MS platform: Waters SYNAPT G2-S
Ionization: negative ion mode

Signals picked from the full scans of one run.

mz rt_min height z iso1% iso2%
379.014 5.05 3.1e3 1 23 -
257.083 5.11 1.1e5 - - -
175.025 5.11 3.0e4 - - -
385.188 5.11 1.4e4 - - -
113.025 5.11 1.2e4 - - -
281.140 5.11 4.3e3 - - -
410.129 5.11 3.9e3 - - -
239.072 5.11 2.8e3 - - -
269.046 5.19 1.1e5 1 15 2
349.003 5.25 1.8e5 1 15 6
242.141 5.25 3.3e3 - - -
321.091 5.25 2.7e3 - - -
245.049 5.25 2.7e3 - - -
443.193 5.25 2.5e3 - - -
198.114 5.33 1.1e4 1 17 -
358.133 5.33 7.0e3 - - -
318.064 5.33 3.5e3 - - -
245.140 5.33 2.8e3 - - -
387.167 5.39 3.0e4 1 19 -
703.369 5.39 1.7e4 - - -
393.066 5.39 7.7e3 1 21 -
186.930 5.45 5.6e3 - - -
363.168 5.45 4.6e3 - - -
445.245 5.45 2.5e3 - - -
271.156 5.53 4.4e3 1 15 -
254.917 5.53 3.0e3 - - -
463.125 5.59 8.3e3 1 23 -
199.134 5.59 5.9e3 - - -
291.083 5.59 4.5e3 - - -
367.177 5.59 4.1e3 - - -
351.994 5.59 3.3e3 - - -
201.114 5.67 2.6e5 1 9 1
223.096 5.67 4.8e4 1 14 -
139.113 5.67 2.0e4 - - -
321.063 5.67 1.1e4 1 11 -
343.045 5.67 9.7e3 - - -
245.140 5.67 7.2e3 - - -
365.027 5.67 6.3e3 - - -
432.225 5.67 6.2e3 - - -
391.198 5.67 5.7e3 - - -
301.039 5.67 3.6e3 - - -
453.177 5.67 3.0e3 - - -
269.176 5.73 1.8e4 - - -
256.156 5.73 1.1e4 - - -
475.089 5.73 5.9e3 - - -
525.036 5.73 4.9e3 - - -
362.164 5.73 4.6e3 - - -
155.108 5.73 2.7e3 - - -
351.055 5.81 3.3e4 1 18 -
284.151 5.81 8.2e3 - - -
404.176 5.81 7.2e3 1 23 -
281.140 5.81 6.4e3 - - -
267.125 5.81 5.9e3 - - -
445.210 5.81 5.3e3 - - -
364.998 5.81 2.9e3 1 21 -
360.150 5.87 5.0e4 1 18 5
377.071 5.87 4.4e4 1 21 -
271.062 5.87 1.6e4 - - -
409.188 5.87 7.7e3 - - -
513.072 5.87 4.9e3 1 24 -
445.245 5.87 4.6e3 1 23 -
419.230 5.87 4.2e3 - - -
332.118 5.87 4.0e3 - - -
486.182 5.87 3.4e3 - - -
387.203 5.93 6.3e4 1 18 -
507.152 5.93 1.7e4 - - -
358.134 5.93 1.0e4 1 24 -
239.093 5.93 8.9e3 - - -
429.214 5.93 7.6e3 1 20 -
455.192 5.93 4.9e3 - - -
551.049 5.93 3.3e3 1 25 -
283.062 5.93 2.7e3 - - -
407.173 5.93 2.6e3 - - -
529.067 6.01 1.2e4 1 27 12
495.225 6.01 1.0e4 1 27 -
388.180 6.01 7.1e3 1 38 -
393.030 6.01 5.9e3 - - -
553.104 6.01 3.4e3 1 44 13
367.050 6.01 3.4e3 - - -
196.098 6.01 2.6e3 - - -
389.219 6.07 2.1e5 - - -
413.219 6.07 1.6e4 - - -
457.207 6.07 1.2e4 - - -
403.098 6.07 1.2e4 - - -
461.110 6.07 9.7e3 - - -
431.193 6.07 7.3e3 - - -
385.187 6.07 5.2e3 - - -
240.125 6.07 5.1e3 - - -
270.172 6.07 4.6e3 - - -
431.229 6.07 4.6e3 - - -
162.023 6.07 3.2e3 - - -
273.172 6.21 1.0e4 - - -
381.159 6.21 3.2e3 - - -
303.145 6.29 6.2e5 - - -
353.034 6.29 2.2e5 1 15 -
286.166 6.29 9.4e4 - - -
273.077 6.29 6.8e4 - - -
401.182 6.29 3.0e4 - - -
371.132 6.29 1.9e4 - - -
387.203 6.29 1.5e4 - - -
271.156 6.29 5.1e3 - - -
437.180 6.29 4.9e3 - - -
489.104 6.29 4.4e3 - - -
347.172 6.29 2.8e3 - - -
399.165 6.29 2.6e3 - - -
459.094 6.35 4.8e4 - - -
525.235 6.35 1.8e4 - - -
175.025 6.35 1.1e4 - - -
113.025 6.35 8.1e3 - - -
268.038 6.35 6.1e3 - - -
297.171 6.35 5.3e3 - - -
212.130 6.35 5.1e3 1 13 -
429.176 6.35 4.9e3 - - -
411.166 6.35 4.6e3 - - -
445.245 6.35 4.0e3 - - -
301.202 6.35 3.1e3 - - -
302.107 6.41 5.9e4 - - -
387.166 6.41 3.5e4 - - -
356.154 6.41 1.9e4 1 21 -
473.072 6.41 8.5e3 - - -
255.160 6.41 6.5e3 - - -
455.192 6.41 5.1e3 - - -
297.041 6.41 4.5e3 - - -
407.172 6.41 3.8e3 - - -
397.060 6.41 3.8e3 - - -
348.149 6.41 3.7e3 - - -
399.203 6.41 3.5e3 - - -
381.191 6.41 3.3e3 - - -
415.198 6.49 5.5e4 1 20 -
363.019 6.49 1.9e4 1 18 -
290.143 6.49 1.5e4 - - -
719.314 6.49 1.2e4 - - -
199.997 6.49 9.2e3 - - -
457.208 6.49 5.8e3 - - -
483.186 6.49 5.5e3 - - -
275.006 6.49 5.2e3 - - -
487.089 6.49 5.1e3 - - -
375.203 6.49 4.9e3 - - -
299.096 6.49 4.5e3 - - -
157.087 6.49 4.4e3 - - -
411.203 6.49 3.9e3 1 29 -
529.135 6.49 2.6e3 - - -
401.218 6.55 1.8e4 - - -
413.218 6.55 1.6e4 1 26 -
427.198 6.55 1.5e4 1 21 -
379.177 6.55 9.5e3 - - -
364.181 6.55 8.8e3 - - -
256.156 6.55 6.9e3 - - -
319.122 6.55 6.4e3 1 22 -
288.128 6.55 5.2e3 - - -
349.203 6.55 4.4e3 - - -
285.040 6.55 4.2e3 - - -
295.155 6.55 4.0e3 - - -
227.129 6.55 3.9e3 - - -
265.145 6.55 3.7e3 - - -
467.193 6.55 3.7e3 - - -
364.998 6.55 3.6e3 - - -
215.130 6.55 3.6e3 - - -
358.134 6.55 3.3e3 - - -
386.165 6.55 3.0e3 - - -
225.150 6.55 2.8e3 - - -
367.177 6.55 2.6e3 - - -
329.161 6.63 1.2e5 - - -
201.113 6.63 2.0e4 - - -
383.172 6.63 1.9e4 1 20 -
407.008 6.63 9.5e3 - - -
284.033 6.63 5.9e3 - - -
349.166 6.63 4.6e3 1 29 -
419.229 6.63 4.2e3 1 20 -
269.139 6.63 3.9e3 - - -
199.134 6.63 3.6e3 - - -
281.046 6.63 2.6e3 - - -
379.013 6.69 4.4e4 1 17 -
299.056 6.69 2.2e4 1 15 -
387.203 6.69 1.1e4 1 21 -
270.172 6.69 1.1e4 1 17 -
403.233 6.69 8.0e3 - - -
222.114 6.69 4.6e3 - - -
350.203 6.69 3.6e3 - - -
283.192 6.69 3.0e3 - - -
406.191 6.69 3.0e3 - - -
413.181 6.69 2.7e3 - - -
347.024 6.77 7.3e4 - - -
277.023 6.77 3.7e4 - - -
267.067 6.77 2.6e4 - - -
415.234 6.77 1.4e4 - - -
385.187 6.77 1.1e4 - - -
327.218 6.77 4.2e3 - - -
425.182 6.77 3.9e3 1 29 -
333.155 6.77 2.5e3 - - -
317.162 6.83 6.5e4 - - -
314.107 6.83 9.9e3 - - -
380.976 6.83 7.8e3 - - -
404.176 6.83 6.1e3 - - -
345.157 6.83 4.5e3 - - -
539.251 6.83 3.1e3 - - -
207.070 6.83 3.1e3 - - -
323.152 6.83 2.7e3 - - -
316.123 6.89 1.6e5 1 14 3
224.130 6.89 2.6e4 - - -
226.145 6.89 1.0e4 1 12 -
429.177 6.89 6.9e3 - - -
346.170 6.89 5.2e3 - - -
242.140 6.89 4.4e3 - - -
294.112 6.89 3.8e3 1 25 -
330.139 6.89 2.8e3 - - -
229.145 6.89 2.7e3 - - -
379.177 6.97 2.3e4 1 24 -
403.235 6.97 5.7e3 - - -
268.156 6.97 4.9e3 - - -
310.105 6.97 3.6e3 - - -
363.182 7.03 1.8e4 1 23 -
349.039 7.03 4.2e3 - - -
417.213 7.03 4.1e3 - - -
116.036 7.03 2.8e3 - - -
343.176 7.11 8.4e4 - - -
277.145 7.11 1.0e4 - - -
328.122 7.11 9.7e3 - - -
309.102 7.11 6.8e3 - - -
250.145 7.11 4.5e3 - - -
266.140 7.17 6.0e4 - - -
393.192 7.17 2.5e4 1 22 -
365.033 7.17 7.8e3 1 21 -
370.169 7.17 6.0e3 1 22 -
285.077 7.17 5.1e3 - - -
387.164 7.17 5.0e3 - - -
595.290 7.17 3.3e3 1 41 -
290.144 7.25 1.1e4 1 17 -
365.196 7.25 5.0e3 - - -
237.114 7.25 3.4e3 - - -
293.140 7.31 5.7e3 - - -
253.145 7.31 4.2e3 1 17 -
470.186 7.31 3.8e3 - - -
251.129 7.37 7.8e4 1 15 -
283.061 7.37 1.7e4 1 17 -
351.054 7.37 6.6e3 - - -
319.117 7.37 5.4e3 - - -
252.161 7.37 4.3e3 - - -
333.192 7.37 4.1e3 - - -
233.119 7.37 2.7e3 - - -
345.191 7.45 1.9e4 - - -
371.207 7.51 3.1e5 - - -
363.018 7.51 1.7e4 1 20 -
333.171 7.51 9.4e3 1 19 -
303.127 7.51 2.8e3 - - -
335.059 7.59 1.5e5 1 14 6
342.138 7.65 2.7e4 1 19 -
351.181 7.65 1.0e4 - - -
311.222 7.65 9.0e3 - - -
209.085 7.65 6.1e3 - - -
377.197 7.65 3.5e3 - - -
335.186 7.65 3.3e3 - - -
337.205 7.65 2.9e3 1 14 -
330.138 7.73 6.2e4 1 15 -
346.170 7.73 6.0e4 1 18 2
275.059 7.73 3.0e3 - - -
702.280 7.79 4.8e3 1 42 13
333.134 7.85 3.2e3 - - -
265.147 7.93 5.0e4 1 14 5
529.066 7.93 8.1e3 - - -
498.289 7.93 5.7e3 1 37 -
307.155 7.93 4.4e3 - - -
476.278 7.93 3.5e3 - - -
251.129 7.98 6.5e3 1 19 -
631.385 8.06 7.6e3 - - -
445.223 8.12 5.6e3 - - -
365.197 8.12 5.2e3 1 22 -
344.154 8.20 4.8e5 1 15 5
297.153 8.20 4.4e4 1 15 4
412.141 8.20 1.1e4 1 19 6
483.272 8.20 4.3e3 1 27 -
363.181 8.32 5.6e3 1 25 -
367.213 8.32 4.2e3 1 22 -
476.278 8.40 4.6e3 1 28 -
791.385 8.40 3.5e3 1 44 -
339.200 8.46 7.4e3 1 26 -
295.227 8.46 6.4e3 1 19 -
415.225 8.46 4.2e3 1 24 -
293.212 8.54 5.1e3 - - -
571.289 8.60 9.1e3 1 32 8
447.134 8.60 6.3e3 1 25 -
297.243 8.60 5.3e3 - - -
333.171 8.68 1.6e4 1 21 -
381.232 8.68 3.7e3 1 16 -
793.401 8.74 1.4e4 1 43 12
566.347 8.79 9.2e3 - - -
345.171 8.79 6.3e3 1 21 -
295.228 8.79 3.7e3 - - -
815.383 8.79 2.7e3 1 45 17
301.158 8.87 6.8e4 1 13 2
369.145 8.87 6.0e3 1 18 -
299.259 8.93 1.2e4 1 18 -
347.187 8.93 1.0e4 1 25 -
595.289 8.93 2.6e3 - - -
297.244 9.01 5.4e3 - - -
309.174 9.07 5.9e3 1 20 -
271.227 9.15 3.3e3 - - -
311.169 9.21 7.0e4 1 17 4
361.201 9.21 1.5e4 1 22 -
327.127 9.35 5.3e4 - - -
299.259 9.35 4.5e3 1 17 -
429.264 9.35 4.1e3 - - -
427.179 9.35 3.6e3 - - -
353.143 9.41 1.4e5 - - -
321.210 9.41 6.2e3 1 16 -
194.906 9.41 2.6e3 - - -
379.159 9.49 2.1e5 1 27 -
351.219 9.49 1.0e4 - - -
279.233 9.49 1.0e4 - - -
341.143 9.55 6.6e4 1 25 -
116.929 9.55 2.3e4 - - -
415.250 9.55 3.5e3 - - -
367.159 9.63 1.1e4 - - -
431.193 9.69 5.2e3 1 31 14
377.273 9.69 3.4e3 - - -
355.159 9.74 5.4e5 1 24 5
353.165 9.74 1.9e4 - - -
383.154 9.74 8.6e3 - - -
255.234 9.74 5.3e3 - - -
365.234 9.74 5.1e3 - - -
381.175 9.82 3.4e4 1 33 -
443.297 9.88 2.7e4 - - -
369.175 9.88 1.6e4 1 27 -
100.934 9.88 6.2e3 - - -
655.423 9.96 1.2e4 1 44 -
777.502 10.02 3.1e3 - - -
383.189 10.16 2.4e5 1 27 -
409.312 10.29 3.0e4 - - -
834.566 10.96 3.5e3 - - -
489.215 11.23 5.4e3 1 27 8
421.227 11.29 9.2e4 1 20 7
836.581 11.42 4.1e3 - - -
293.179 11.89 1.9e4 1 17 8
317.176 12.22 6.6e3 1 22 3
325.184 13.24 2.4e4 1 20 -
248.960 13.30 3.8e4 - - -
112.986 13.30 3.3e4 - - -
180.973 13.30 1.3e4 - - -
264.935 13.30 5.1e3 - - -
704.806 13.30 4.9e3 - - -
484.870 13.30 4.9e3 - - -
636.820 13.30 4.5e3 1 13 28
416.883 13.30 4.1e3 - - -
788.768 13.30 3.6e3 - - -
568.832 13.30 3.5e3 - - -
720.780 13.30 3.1e3 - - -
391.225 13.38 3.5e3 - - -
529.065 13.44 3.0e3 1 20 -
507.272 13.44 2.6e3 - - -
309.101 13.50 2.9e3 - - -
435.205 13.50 2.6e3 1 16 -
116.929 13.64 1.4e4 - - -
258.992 13.64 3.9e3 - - -
232.977 13.64 3.1e3 - - -
199.997 13.72 1.4e4 2 20 -
422.983 13.77 3.5e3 1 12 14
